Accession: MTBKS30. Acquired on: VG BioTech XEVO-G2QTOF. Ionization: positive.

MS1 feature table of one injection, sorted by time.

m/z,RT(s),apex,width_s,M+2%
291.210,301,8.1e2,2,-
567.236,301,1.2e3,1,-
421.278,301,8.8e2,2,-
844.300,301,7.2e2,4,-
1469.741,301,1.4e3,1,-
609.342,301,6.2e2,1,-
407.292,301,6.0e2,1,-
723.360,301,1.5e3,3,-
756.346,301,1.1e3,1,-
221.191,301,8.2e2,3,-
1407.653,301,9.5e2,1,-
387.270,301,5.8e2,3,-
1030.489,301,1.3e3,1,-
663.378,301,1.1e3,4,-
471.275,301,5.9e2,3,-
1274.630,301,5.9e2,1,-
571.184,301,5.8e2,1,-
439.284,301,1.6e3,3,-
585.338,301,7.1e2,1,-
572.270,301,5.7e2,1,-
735.318,301,6.4e2,4,-
458.292,301,6.0e2,2,-
440.191,302,1.4e3,1,-
721.339,302,1.1e3,3,-
421.272,302,9.9e2,3,-
251.181,302,9.6e2,1,-
483.307,302,8.6e2,4,-
458.299,302,7.9e2,3,-
549.216,302,6.3e2,1,-
806.469,302,1.8e3,3,-
1011.467,302,9.6e2,1,-
1031.507,302,6.2e2,1,-
783.379,302,1.4e3,2,-
849.435,302,6.9e2,2,-
391.123,302,9.1e2,2,-
409.136,302,8.6e2,3,-
610.280,302,7.6e2,1,-
627.347,302,8.6e2,2,-
807.470,302,7.5e2,1,-
235.171,302,6.0e2,3,-
826.421,302,5.8e2,1,-
567.231,302,1.4e3,2,-
583.225,302,8.8e2,2,-
453.264,303,1.1e3,4,-
1030.484,303,7.0e2,1,-
404.189,303,1.8e3,3,-
209.153,303,9.8e2,4,-
435.251,303,9.6e2,4,-
567.244,303,8.5e2,1,-
287.238,303,6.8e2,5,-
307.263,303,6.1e2,2,-
305.247,303,9.6e2,4,-
301.216,303,6.7e2,5,-
783.384,303,6.2e2,1,-
175.148,303,1.1e3,6,-
535.242,303,5.9e2,1,-
323.258,303,5.7e2,1,-
149.132,303,1.2e3,3,-
125.098,303,6.1e2,1,-
534.224,303,2.0e3,3,-
551.229,303,1.4e3,2,-
207.065,303,6.7e2,3,-
645.352,303,1.0e3,1,-
626.280,303,9.3e2,1,-
405.192,303,7.0e2,2,-
443.305,304,6.4e2,2,-
422.199,304,1.7e3,2,-
721.340,304,6.0e2,1,-
321.244,304,6.5e2,1,-
465.294,304,6.6e2,2,-
171.100,304,5.7e2,3,-
303.231,304,1.4e3,3,-
425.298,304,1.1e3,2,-
599.218,304,7.3e2,3,-
621.363,304,1.3e3,3,16
815.288,304,1.2e3,1,-
639.370,304,9.8e2,2,-
253.195,304,8.1e2,3,-
451.245,304,7.8e2,2,-
443.309,304,5.9e2,1,-
314.136,304,1.1e3,1,-
255.211,304,6.0e2,3,-
158.963,304,6.7e2,1,-
249.148,305,9.3e2,3,-
438.186,305,6.2e2,1,-
738.344,305,1.8e3,2,-
438.199,305,9.5e2,1,-
567.230,305,1.0e3,1,-
595.309,305,7.5e2,3,-
726.382,305,7.8e2,1,-
285.221,305,1.3e3,6,-
652.240,305,7.2e2,4,-
656.274,305,6.5e2,2,-
438.193,305,1.1e3,1,-
221.190,305,7.7e2,4,-
815.286,306,6.9e2,0,-
158.961,306,6.9e2,5,-
457.215,306,6.6e2,1,-
303.232,306,9.8e2,3,-
425.311,306,6.5e2,1,-
606.269,306,1.0e3,1,-
738.321,306,1.0e3,1,-
610.296,307,7.3e2,0,-
575.292,307,8.1e2,2,-
689.363,307,7.5e2,1,-
203.179,307,1.2e3,6,-
689.344,307,6.6e2,1,-
425.296,307,7.7e2,1,-
726.386,307,6.2e2,1,-
591.277,307,1.9e3,2,-
201.164,307,1.4e3,7,-
708.365,307,5.7e2,1,-
593.286,307,1.6e3,1,-
689.354,307,1.1e3,2,-
844.310,307,6.3e2,3,-
575.281,308,8.7e2,1,-
231.051,308,5.8e2,1,-
219.174,308,1.2e3,5,-
707.365,308,1.2e3,3,-
207.065,308,1.2e3,4,-
593.300,308,1.5e3,2,-
267.175,308,6.0e2,3,-
467.239,308,7.1e2,4,-
253.194,308,7.0e2,1,-
311.151,308,6.7e2,3,-
485.252,308,6.8e2,2,-
273.222,308,6.4e2,3,-
365.141,309,1.9e3,3,-
421.272,309,8.5e2,2,-
889.374,309,7.7e2,3,-
443.315,309,7.7e2,1,-
173.132,309,5.7e2,3,-
255.211,309,1.2e3,3,-
593.276,309,6.9e2,2,-
815.300,309,1.2e3,2,-
458.300,309,6.9e2,4,-
407.294,309,7.8e2,3,-
601.236,309,6.2e2,2,-
501.323,309,6.5e2,1,-
158.961,309,6.4e2,6,-
737.325,309,5.9e2,1,-
181.123,309,5.7e2,1,-
705.352,309,8.4e2,1,-
440.282,309,8.2e2,1,-
673.355,309,6.1e2,3,-
453.263,309,5.8e2,1,-
457.295,309,2.0e3,4,-
443.311,309,8.4e2,1,-
427.318,309,7.2e2,3,-
187.099,309,6.0e2,1,-
830.304,309,6.0e2,4,-
691.371,310,1.1e3,3,-
440.289,310,9.5e2,3,-
709.379,310,6.5e2,1,-
517.317,310,6.4e2,2,-
765.373,310,6.1e2,2,-
705.345,310,8.5e2,3,-
567.225,310,1.6e3,1,-
593.290,310,7.6e2,2,-
608.302,310,7.2e2,1,-
815.280,310,6.6e2,2,-
572.281,310,6.4e2,0,-
888.364,310,1.7e3,2,-
551.226,310,7.5e2,2,-
624.278,310,6.2e2,1,-
563.250,310,6.1e2,3,-
203.179,310,9.8e2,3,-
303.234,310,7.2e2,2,-
626.298,310,6.8e2,2,-
267.209,310,5.7e2,1,-
608.286,310,1.4e3,1,-
424.288,311,6.6e2,4,-
577.304,311,6.4e2,3,-
305.248,311,6.1e2,2,-
451.244,311,1.0e3,1,-
576.298,311,1.5e3,3,-
301.216,311,8.9e2,3,-
399.148,311,1.0e3,3,-
505.284,311,8.1e2,1,-
576.307,311,1.1e3,3,-
339.108,312,1.4e3,12,-
568.235,312,7.5e2,2,-
407.297,312,5.9e2,2,-
149.132,312,8.2e2,4,-
433.241,312,5.7e2,3,-
550.220,312,1.7e3,2,-
195.065,312,6.5e2,3,-
587.239,312,1.2e3,3,-
233.190,312,9.2e2,3,-
531.206,312,8.5e2,2,-
327.230,312,6.9e2,3,-
470.268,312,6.2e2,4,-
554.255,312,6.0e2,3,-
215.180,312,1.1e3,2,-
505.278,312,8.2e2,3,-
469.257,314,1.5e3,8,-
303.228,314,6.8e2,1,-
321.245,314,6.1e2,3,-
606.276,314,9.9e2,3,-
459.311,314,8.3e2,1,-
814.292,314,6.6e2,3,-
1130.589,314,5.9e2,1,-
1210.532,314,1.3e3,4,32
423.284,314,1.3e3,1,-
1211.530,314,9.9e2,3,-
1130.569,314,7.8e2,1,-
1055.499,314,6.8e2,2,-
624.298,314,6.1e2,4,59
1213.035,314,9.2e2,1,-
1125.528,314,5.9e2,2,-
1110.526,314,1.1e3,2,-
574.284,314,7.8e2,3,-
233.187,314,6.6e2,0,-
1214.069,314,1.0e3,1,-
302.184,314,9.8e2,2,-
1110.562,315,1.4e3,1,-
425.203,315,1.0e3,2,-
874.350,315,8.5e2,1,-
1124.550,315,8.0e2,1,-
1033.493,315,6.3e2,1,-
1213.051,315,1.4e3,2,-
1054.506,315,1.3e3,2,-
265.159,315,1.2e3,4,-
284.174,315,6.3e2,3,-
1170.572,315,6.1e2,2,-
278.131,315,5.8e2,1,-
404.189,315,1.8e3,3,-
1054.496,315,1.3e3,2,-
1195.595,315,7.6e2,1,-
1196.620,315,7.9e2,1,-
1033.531,315,7.8e2,1,-
1114.582,315,6.8e2,1,-
911.930,315,6.1e2,1,-
593.286,315,1.7e3,2,-
1196.599,315,1.7e3,2,-
1108.584,315,8.5e2,1,-
1110.600,315,7.9e2,1,-
1111.542,315,7.4e2,1,-
1214.538,315,6.9e2,1,-
1212.608,315,6.8e2,3,-
1194.588,315,1.1e3,3,-
277.632,315,1.0e3,3,-
1124.573,315,6.7e2,1,-
1204.038,315,6.5e2,1,-
1128.540,315,6.1e2,2,-
1196.575,315,7.7e2,1,-
1040.484,315,6.8e2,2,-
415.200,315,6.7e2,1,-
135.117,315,6.1e2,5,-
578.318,315,5.9e2,1,-
305.247,316,1.5e3,4,-
1212.564,316,1.4e3,2,-
1212.043,316,9.5e2,1,-
433.235,316,5.8e2,0,-
551.238,316,7.9e2,1,-
1056.533,316,7.5e2,0,-
593.301,316,6.6e2,2,-
1129.563,316,6.5e2,1,-
1192.526,316,8.5e2,2,-
305.249,316,1.2e3,2,-
1128.567,316,6.5e2,2,-
344.150,316,2.0e3,2,-
287.237,316,1.1e3,7,-
319.230,316,6.5e2,2,-
253.143,316,6.0e2,2,-
1190.504,316,6.8e2,1,-
235.169,317,1.3e3,2,-
1209.499,317,1.1e3,2,-
415.206,317,6.6e2,1,-
682.254,317,7.5e2,1,-
937.516,317,5.9e2,1,-
709.301,317,1.2e3,1,-
487.266,317,9.2e2,2,-
1185.457,317,7.2e2,2,-
452.250,317,6.2e2,3,-
618.264,317,6.1e2,2,-
441.294,317,7.5e2,2,-
566.217,317,6.7e2,1,-
314.137,317,6.5e2,3,-
1105.501,317,7.3e2,1,-
415.229,317,6.8e2,1,-
531.199,317,6.6e2,2,-
305.246,317,1.2e3,2,-
381.137,317,8.8e2,3,-
433.239,317,7.6e2,2,-
1121.506,317,7.4e2,1,-
159.117,317,5.7e2,3,-
221.190,317,8.4e2,4,-
321.243,317,7.8e2,4,-
1190.487,317,6.0e2,2,-
551.285,317,2.1e3,3,-
451.248,317,2.1e3,3,-
397.132,317,1.4e3,2,-
314.142,317,7.0e2,1,-
504.270,317,5.9e2,1,-
937.504,317,5.8e2,1,-
1069.482,318,1.3e3,1,-
435.247,318,1.2e3,1,-
1188.460,318,8.5e2,1,-
533.276,318,8.3e2,2,-
433.232,318,8.3e2,1,-
548.204,318,8.1e2,2,-
1089.520,318,8.0e2,1,-
415.224,318,6.5e2,1,-
547.255,318,1.3e3,3,-
794.354,318,1.3e3,3,-
566.219,318,9.3e2,2,-
147.117,318,6.8e2,7,-
1185.482,318,6.6e2,1,-
552.286,318,6.5e2,1,-
1151.474,318,5.7e2,1,-
303.232,318,1.7e3,5,-
319.226,318,8.2e2,1,-
449.227,318,7.8e2,1,-
365.142,318,7.2e2,1,-
568.232,318,8.3e2,1,-
1053.502,318,6.4e2,1,-
1085.474,318,6.1e2,2,67
285.221,318,1.6e3,6,-
299.164,318,1.0e3,3,-
709.308,318,9.0e2,3,-
467.244,318,1.7e3,2,-
1151.559,318,9.0e2,1,-
1170.462,318,8.7e2,1,-
1085.497,318,6.3e2,1,-
1171.494,318,6.0e2,1,-
151.075,318,1.2e3,4,-
409.165,318,8.1e2,3,-
548.196,318,7.3e2,1,-
1169.433,318,6.0e2,2,-
552.237,318,6.0e2,3,-
449.235,318,9.3e2,1,-
586.232,318,7.4e2,2,-
219.174,318,6.6e2,5,-
552.292,318,6.4e2,2,-
1107.511,318,6.0e2,1,-
1071.494,319,1.1e3,2,-
1189.481,319,1.1e3,1,-
1202.442,319,9.1e2,1,-
989.499,319,8.7e2,2,-
1171.470,319,7.3e2,2,-
1053.477,319,7.2e2,1,-
888.377,319,6.6e2,0,-
454.266,319,1.0e3,2,-
267.211,319,7.8e2,2,-
534.226,319,6.1e2,1,-
1069.470,319,5.7e2,1,-
285.186,319,1.7e3,4,-
1151.547,319,1.4e3,2,-
436.257,319,8.5e2,3,-
1169.469,319,8.3e2,2,-
233.191,319,8.2e2,3,-
503.271,319,8.1e2,2,-
533.264,319,7.5e2,1,-
483.234,319,9.4e2,1,-
175.149,319,7.7e2,3,-
1201.470,319,6.6e2,1,-
569.242,319,1.9e3,3,-
311.201,319,1.5e3,3,-
215.179,319,1.1e3,4,-
209.151,319,7.9e2,0,-
173.132,319,5.9e2,5,-
425.306,319,1.8e3,3,-
533.223,319,1.5e3,3,-
551.231,319,1.3e3,4,-
141.091,319,6.9e2,3,-
407.261,319,6.1e2,2,-
187.096,319,1.8e3,3,-
265.158,319,1.3e3,3,-
422.199,319,1.2e3,1,-
490.287,319,1.0e3,3,-
339.111,319,7.1e2,1,-
443.280,319,1.7e3,4,-
267.175,319,1.3e3,3,-
257.192,319,8.5e2,2,-
425.267,319,6.6e2,3,-
570.243,319,6.5e2,2,-
443.317,319,1.7e3,2,-
1187.481,319,1.3e3,2,-
209.153,319,7.8e2,2,-
1091.519,319,6.7e2,2,-
487.267,320,1.8e3,2,-
139.075,320,1.1e3,2,-
239.180,320,8.3e2,2,-
1089.504,320,2.0e3,2,22
1152.553,320,8.4e2,3,-
472.277,320,1.8e3,3,-
827.440,320,7.8e2,2,-
207.065,320,6.2e2,3,-
1006.521,320,1.4e3,1,-
436.253,320,8.3e2,1,-
365.139,320,7.2e2,1,-
469.264,320,6.4e2,1,-
185.081,320,1.2e3,2,-
533.270,320,7.5e2,1,-
451.256,320,6.1e2,1,-
468.246,320,6.5e2,3,-
301.216,320,2.0e3,3,-
301.179,320,1.6e3,3,-
1090.497,320,1.0e3,1,-
